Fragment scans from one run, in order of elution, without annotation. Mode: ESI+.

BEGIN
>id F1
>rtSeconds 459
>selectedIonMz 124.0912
Mass	intensity
84.0550	5
124.0905	100
END

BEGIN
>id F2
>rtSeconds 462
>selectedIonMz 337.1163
Mass	intensity
95.0872	49
97.1066	54
126.0952	100
205.2004	49
242.8471	95
289.2018	66
335.3001	63
END

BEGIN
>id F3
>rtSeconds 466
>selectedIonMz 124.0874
Mass	intensity
83.0681	5
107.0622	4
115.9695	11
116.9752	4
124.0907	100
END

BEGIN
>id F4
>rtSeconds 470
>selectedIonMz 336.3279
Mass	intensity
95.0536	65
122.0894	42
140.1493	47
151.1560	67
151.9724	42
200.8921	53
240.2283	56
252.2318	51
266.8569	44
268.1248	70
274.8918	100
286.8591	37
298.3069	60
317.2977	63
319.1959	58
319.2991	65
320.2926	49
326.9184	47
END

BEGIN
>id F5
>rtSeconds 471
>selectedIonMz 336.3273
Mass	intensity
81.0763	46
120.0672	36
125.1366	88
135.1215	36
156.1417	32
200.9538	70
227.2149	38
249.2160	30
286.0515	32
290.8916	34
295.1999	41
301.2878	34
319.2820	43
319.3061	100
END

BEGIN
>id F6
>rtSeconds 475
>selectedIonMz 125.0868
Mass	intensity
123.9280	3
124.0124	6
124.0901	100
125.0907	12
END

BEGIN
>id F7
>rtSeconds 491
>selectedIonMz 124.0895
Mass	intensity
115.9637	4
116.9775	5
124.0903	100
END

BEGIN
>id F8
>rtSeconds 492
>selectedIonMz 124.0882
Mass	intensity
83.0701	2
107.0076	3
116.9742	3
124.0911	100
END

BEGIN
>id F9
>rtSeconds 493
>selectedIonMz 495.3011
Mass	intensity
80.0373	3
80.9508	4
90.9834	3
104.1126	5
158.9684	2
184.0717	3
184.8930	5
218.7465	3
226.9568	4
227.1022	2
242.9080	3
258.1566	2
284.8152	4
294.9073	2
306.8853	2
312.8341	2
327.0381	2
360.8760	3
369.0518	3
377.1360	2
424.8711	2
444.0881	2
445.4087	2
445.7314	2
475.3130	2
492.3513	2
493.4776	2
495.3000	100
END

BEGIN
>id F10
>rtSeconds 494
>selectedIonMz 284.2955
Mass	intensity
83.0905	6
95.0896	5
113.0630	5
132.0968	5
150.1443	5
172.0895	7
177.1634	5
191.1173	4
201.0076	6
220.8740	9
227.1995	5
233.9032	9
261.0348	4
261.9097	6
262.1768	6
263.8852	5
266.2869	5
267.2864	6
279.9041	8
284.2987	100
END

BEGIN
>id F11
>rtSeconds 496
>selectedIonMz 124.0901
Mass	intensity
110.0869	2
115.9701	3
116.9759	2
124.0908	100
END

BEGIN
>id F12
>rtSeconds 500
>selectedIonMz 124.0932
Mass	intensity
83.0648	3
115.9718	1
124.0911	100
END

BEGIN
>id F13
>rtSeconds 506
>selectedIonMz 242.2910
Mass	intensity
85.1050	8
174.9926	4
184.8985	7
216.1271	4
219.0500	8
237.9901	7
242.2874	100
END

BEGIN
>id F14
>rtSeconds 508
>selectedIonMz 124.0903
Mass	intensity
84.0597	4
84.0841	2
124.0909	100
END

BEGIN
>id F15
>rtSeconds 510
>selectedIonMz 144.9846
Mass	intensity
85.0441	3
117.9867	8
121.9697	100
123.9638	6
131.9663	13
144.9829	29
END

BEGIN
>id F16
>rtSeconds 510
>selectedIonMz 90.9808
Mass	intensity
88.0106	100
88.5127	21
89.0064	29
END

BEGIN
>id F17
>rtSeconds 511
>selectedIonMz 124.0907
Mass	intensity
83.0652	3
107.0665	2
124.0907	100
END

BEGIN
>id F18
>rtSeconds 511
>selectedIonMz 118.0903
Mass	intensity
76.9389	9
94.9493	11
118.0905	100
END

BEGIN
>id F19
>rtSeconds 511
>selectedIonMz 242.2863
Mass	intensity
85.1059	5
159.0928	4
183.0537	5
184.8923	4
198.0900	5
242.2870	100
END

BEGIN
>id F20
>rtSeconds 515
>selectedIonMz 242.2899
Mass	intensity
80.9527	5
85.0998	6
90.9816	7
106.9490	5
113.1376	6
131.9762	8
158.9708	10
184.0550	6
184.8912	17
195.0621	5
242.2871	100
END

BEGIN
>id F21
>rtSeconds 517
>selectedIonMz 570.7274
Mass	intensity
80.9544	9
84.0273	8
98.9226	7
139.0748	11
140.9588	11
153.0161	11
226.9501	12
233.0311	11
235.0455	9
265.2542	7
284.3043	15
302.8775	7
304.8780	13
310.3118	14
311.2965	8
311.3205	8
336.9327	16
346.7776	9
362.9076	8
401.0876	7
429.2596	8
458.7914	8
493.2488	11
536.5223	7
561.3816	10
568.5709	12
569.0942	10
570.7199	100
END

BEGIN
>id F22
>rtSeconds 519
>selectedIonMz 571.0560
Mass	intensity
80.9528	12
158.9632	9
167.0411	10
175.1417	11
184.8929	22
186.1184	7
190.1324	10
191.9040	8
200.8969	9
200.9425	9
200.9653	7
224.9824	7
226.9501	9
230.9683	8
244.1626	7
252.8819	7
282.2794	16
285.8195	9
288.0180	8
324.8123	10
344.7713	9
346.9581	8
432.9355	9
481.1971	8
506.8844	8
514.7944	8
525.9860	11
571.0555	100
END

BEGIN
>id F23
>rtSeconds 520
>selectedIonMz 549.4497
Mass	intensity
82.9506	21
124.9370	17
165.0934	25
184.8906	55
190.9025	39
216.9065	18
218.9221	21
258.8716	18
278.2516	17
282.2530	26
282.2746	26
284.8115	29
297.3362	23
298.3494	66
299.3382	26
321.2071	28
371.1566	17
378.9633	24
386.7708	18
410.7615	21
437.7719	23
487.1787	18
502.8754	18
508.9849	22
546.4886	28
546.9857	19
547.4849	30
549.4418	100
END

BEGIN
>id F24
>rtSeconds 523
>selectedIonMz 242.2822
Mass	intensity
169.1863	9
184.8912	11
202.8960	7
210.8864	6
242.2846	100
END

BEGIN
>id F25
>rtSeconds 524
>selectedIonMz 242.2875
Mass	intensity
99.1206	5
110.0646	6
130.9748	8
139.0769	5
184.8939	5
203.0900	6
240.0427	5
242.2840	100
END

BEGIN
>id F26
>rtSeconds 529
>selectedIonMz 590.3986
Mass	intensity
80.9552	5
90.9811	6
117.0964	13
149.1321	4
180.0141	5
184.8853	5
186.1298	6
216.1046	4
248.1618	5
258.9825	4
275.8822	4
282.8196	4
284.8138	10
320.8669	5
331.7250	5
352.7698	3
352.8062	5
368.6601	3
440.9589	4
473.7116	8
479.7484	4
521.1260	4
553.9937	3
554.8550	6
587.5490	100
588.1931	3
588.5533	60
590.4007	79
END

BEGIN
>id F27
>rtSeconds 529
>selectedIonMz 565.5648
Mass	intensity
82.9526	7
124.1307	8
162.9148	7
184.8881	10
191.0643	6
200.9505	11
226.9499	18
231.0590	9
248.9697	7
281.2973	9
282.2822	82
283.2825	16
284.8155	10
299.3099	12
303.8406	13
309.3288	14
310.3096	100
310.3688	6
326.8801	8
337.0352	7
352.7955	27
430.9241	8
486.9736	7
562.3449	7
562.5645	6
563.3524	10
563.3831	15
565.5614	77
END

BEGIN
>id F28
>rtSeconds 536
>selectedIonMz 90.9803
Mass	intensity
84.0012	78
88.0060	100
END

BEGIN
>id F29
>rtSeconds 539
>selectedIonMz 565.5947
Mass	intensity
80.9531	4
90.9814	5
158.9661	10
182.8959	5
226.9540	20
234.0153	4
281.2959	39
282.2794	100
283.2226	4
283.2824	35
285.8098	6
294.9424	5
299.3087	21
300.3081	4
309.3265	33
310.3117	97
311.3185	18
324.8289	5
327.3360	19
328.3487	6
352.8033	17
353.8167	6
363.9212	4
384.8565	4
549.4697	6
550.9969	5
562.2238	4
563.3889	5
END

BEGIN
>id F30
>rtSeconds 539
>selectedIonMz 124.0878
Mass	intensity
83.0651	3
96.0874	1
107.0594	1
122.0993	1
124.0911	100
END

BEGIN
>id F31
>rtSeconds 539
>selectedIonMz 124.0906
Mass	intensity
83.0672	1
84.0680	1
102.9456	1
115.9641	1
116.9751	2
124.0907	100
END

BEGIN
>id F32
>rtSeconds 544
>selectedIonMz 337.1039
Mass	intensity
82.9489	7
169.0342	12
170.9671	7
190.9014	12
200.9765	6
218.9213	8
252.8785	6
254.2560	7
269.0062	12
272.9685	5
296.1560	6
335.2475	5
337.1064	100
END

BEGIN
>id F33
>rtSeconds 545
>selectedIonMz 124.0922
Mass	intensity
83.0658	1
84.0628	1
116.9554	1
124.0908	100
END

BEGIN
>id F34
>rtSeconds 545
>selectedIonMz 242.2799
Mass	intensity
83.0875	52
85.1076	100
119.0869	50
195.0920	40
196.9021	38
END

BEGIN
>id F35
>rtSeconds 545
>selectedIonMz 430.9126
Mass	intensity
90.9822	35
140.0735	7
150.1041	9
158.9647	40
165.0937	12
179.0270	12
184.8925	7
201.1700	6
205.1284	5
206.8751	6
216.1261	7
218.9198	8
226.8511	6
226.9057	7
226.9526	100
244.8411	8
260.8871	8
285.8192	5
304.0291	6
319.0561	5
401.3569	6
409.2887	7
428.3243	14
429.2146	9
429.2794	10
429.3285	20
429.3777	39
END

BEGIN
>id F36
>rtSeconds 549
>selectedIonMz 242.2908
Mass	intensity
85.1064	63
140.1080	48
162.1071	54
163.0870	63
184.8551	100
189.1647	30
202.1466	31
207.8895	57
238.8865	37
END

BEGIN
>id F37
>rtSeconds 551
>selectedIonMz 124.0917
Mass	intensity
83.0674	1
84.0653	1
85.0817	1
100.9562	1
107.0609	1
115.9691	1
116.9750	1
124.0910	100
END

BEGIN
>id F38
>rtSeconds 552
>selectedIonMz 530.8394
Mass	intensity
90.9827	25
121.1055	8
129.9850	10
135.0048	12
145.9409	8
158.9671	46
182.9031	9
184.8942	11
190.9023	20
191.9053	7
192.9445	10
200.9411	9
208.9122	11
226.9526	100
227.9427	12
256.9138	7
298.9861	7
303.9690	9
308.9974	6
346.7637	7
352.8118	10
361.1765	7
362.8176	9
379.7975	7
414.8010	8
418.7921	11
448.6927	8
529.0768	8
END

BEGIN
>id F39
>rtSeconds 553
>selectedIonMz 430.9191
Mass	intensity
90.9824	29
115.0368	9
158.9693	21
166.1011	7
168.0488	5
184.8930	12
196.8720	5
204.9639	6
204.9954	6
213.9877	7
226.0726	9
226.9507	100
227.9559	7
228.9567	10
294.9357	8
311.2944	7
316.8211	11
382.3218	6
383.9922	5
396.9779	5
428.1986	5
428.3132	8
429.2424	10
429.3036	13
END

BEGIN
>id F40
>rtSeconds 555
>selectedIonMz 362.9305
Mass	intensity
80.9529	6
90.9819	72
120.9926	6
140.0673	7
149.0309	5
155.0018	5
158.9676	45
184.8897	5
226.9509	100
278.9844	5
279.1842	5
303.9816	5
319.0335	5
320.9194	6
337.9041	4
361.1401	12
361.2171	4
END

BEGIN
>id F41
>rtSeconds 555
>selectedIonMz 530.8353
Mass	intensity
90.9791	38
158.9657	48
159.9685	16
184.8902	16
190.8801	7
190.9064	12
191.9041	13
209.9144	9
216.9202	7
226.9250	7
226.9547	100
227.9560	7
232.0014	9
246.9908	10
248.0987	7
286.9836	8
310.8292	7
326.8795	8
330.2116	8
362.9308	7
363.1494	9
378.8273	8
396.8744	9
443.2121	15
461.0642	7
463.1780	11
465.1862	7
485.9453	7
END

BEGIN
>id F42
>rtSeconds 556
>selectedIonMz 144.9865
Mass	intensity
121.9701	100
123.9699	4
131.9650	15
144.9864	39
END

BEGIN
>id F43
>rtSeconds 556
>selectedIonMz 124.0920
Mass	intensity
83.0652	2
84.0487	1
97.0831	1
107.0668	1
116.9743	2
124.0912	100
END

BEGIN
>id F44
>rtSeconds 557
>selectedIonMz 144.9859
Mass	intensity
121.9703	100
123.9695	2
131.9668	13
144.9856	31
END

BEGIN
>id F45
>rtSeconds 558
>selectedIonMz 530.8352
Mass	intensity
87.0514	4
90.9824	28
91.9848	4
128.9530	4
132.9913	5
135.0978	5
158.9683	26
182.9135	4
184.8955	13
190.8999	12
192.0365	5
192.9022	5
200.9562	7
208.8978	4
226.9002	6
226.9540	100
227.9016	5
254.2500	6
282.8221	4
284.8342	9
293.0177	4
294.9383	5
320.8552	4
325.8041	4
330.1450	5
362.9335	9
404.8884	6
465.0031	4
END

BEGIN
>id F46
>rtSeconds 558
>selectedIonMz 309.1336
Mass	intensity
82.9506	12
140.0551	6
140.9068	5
174.9689	8
184.8930	8
219.1769	7
223.0229	7
242.8416	18
261.9818	6
271.2910	13
290.0562	6
293.1053	8
307.1058	7
309.1322	100
END

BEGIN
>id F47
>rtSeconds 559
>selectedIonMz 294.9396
Mass	intensity
90.9817	100
137.0993	5
158.9670	49
159.9715	5
176.9792	4
226.9518	60
227.9609	5
240.1701	8
279.1263	6
END

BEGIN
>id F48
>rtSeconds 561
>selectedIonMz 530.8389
Mass	intensity
80.9517	4
90.9787	16
132.9917	3
158.9667	33
162.9953	3
169.0328	4
184.8914	8
190.9084	6
191.9021	3
197.0029	4
200.9550	3
226.9107	4
226.9538	100
227.0323	4
233.0237	4
252.8817	6
284.8199	3
284.9124	6
298.8635	3
310.8392	4
324.0932	5
324.9425	4
350.7650	3
414.9619	4
416.9165	3
463.1011	4
470.0034	3
487.8312	5
END

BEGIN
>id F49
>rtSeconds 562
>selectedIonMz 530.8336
Mass	intensity
90.9806	32
91.9853	4
101.0746	7
120.9850	4
134.0302	4
158.9657	29
184.8878	10
190.9035	8
191.9046	5
208.9160	4
209.9153	5
226.9536	100
228.8828	4
228.9586	4
231.9538	4
258.1166	4
259.0055	4
282.8320	6
287.2007	4
350.8157	8
351.8005	4
354.9835	4
362.9329	8
371.0347	5
383.1766	5
414.8430	4
447.1384	4
530.8373	4
END

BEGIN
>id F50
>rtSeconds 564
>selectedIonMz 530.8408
Mass	intensity
80.9442	4
90.9828	18
120.9891	7
133.9855	4
158.9674	19
184.8918	5
190.0219	4
190.9050	5
191.9054	4
226.7469	4
226.9080	5
226.9541	100
227.9596	8
254.8889	4
280.9932	5
296.9935	4
297.9160	3
298.8519	3
353.9034	3
361.2514	5
362.9314	11
393.0128	3
394.9811	3
458.9389	3
458.9765	4
490.9725	3
527.4324	3
530.8442	4
END

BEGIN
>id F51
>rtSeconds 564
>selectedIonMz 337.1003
Mass	intensity
83.0917	88
137.0688	83
169.0380	100
170.0391	92
184.1534	71
188.9797	71
200.9537	92
256.2658	79
291.1953	71
312.1208	88
END

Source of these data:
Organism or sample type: Homo sapiens
Acquired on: impact
Preparation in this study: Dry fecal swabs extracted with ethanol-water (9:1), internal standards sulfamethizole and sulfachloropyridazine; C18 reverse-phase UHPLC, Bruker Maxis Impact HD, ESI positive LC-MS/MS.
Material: feces
Method: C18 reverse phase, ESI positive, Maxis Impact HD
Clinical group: healthy
Extract: ethanol-water (9:1)
Time: day 2
Project: Malawi Legume Study
